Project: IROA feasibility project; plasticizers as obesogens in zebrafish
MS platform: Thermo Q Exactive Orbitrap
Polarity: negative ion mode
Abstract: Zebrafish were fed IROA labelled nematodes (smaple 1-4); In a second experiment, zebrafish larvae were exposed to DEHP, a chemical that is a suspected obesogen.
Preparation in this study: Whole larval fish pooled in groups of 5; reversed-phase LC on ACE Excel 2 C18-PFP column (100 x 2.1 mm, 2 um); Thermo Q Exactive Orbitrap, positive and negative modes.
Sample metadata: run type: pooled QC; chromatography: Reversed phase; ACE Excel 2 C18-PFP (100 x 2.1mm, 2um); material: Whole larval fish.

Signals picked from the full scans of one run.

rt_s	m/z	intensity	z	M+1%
245	229.963	1.3e4	-	-
246	180.999	1.4e4	-	-
246	100.985	1.7e4	-	-
246	302.899	1.4e4	-	-
246	312.895	2.2e4	-	-
246	102.020	1.1e4	-	-
247	238.878	1.7e4	-	-
247	156.963	1.5e4	-	-
248	100.988	5.9e4	-	-
248	132.030	1.6e4	-	-
248	160.918	1.3e4	-	-
248	258.971	1.2e4	-	-
248	318.829	1.1e4	-	-
249	160.842	1.3e4	-	-
249	102.949	1.1e4	-	-
249	219.893	1.6e4	-	-
249	100.988	5.4e4	-	-
249	298.916	1.6e4	-	-
249	222.936	1.4e4	-	-
250	304.914	2.6e4	-	-
250	308.915	1.3e4	-	-
250	242.906	1.3e4	-	-
250	226.928	1.2e4	-	-
251	94.980	1.4e4	-	-
251	78.958	1.8e4	-	-
252	344.880	1.4e4	-	-
253	100.988	5.5e4	-	-
253	101.007	1.4e4	-	-
253	308.930	1.1e4	-	-
254	178.977	1.3e4	-	-
254	102.020	1.3e4	-	-
255	256.955	2.8e4	-	-
255	256.902	1.4e4	-	-
255	230.975	1.2e4	-	-
255	144.976	1.6e4	-	-
255	536.897	1.1e4	-	-
256	100.988	5.2e4	-	-
256	202.941	4.7e4	-	-
256	98.024	1.5e4	-	-
256	176.961	1.9e4	-	-
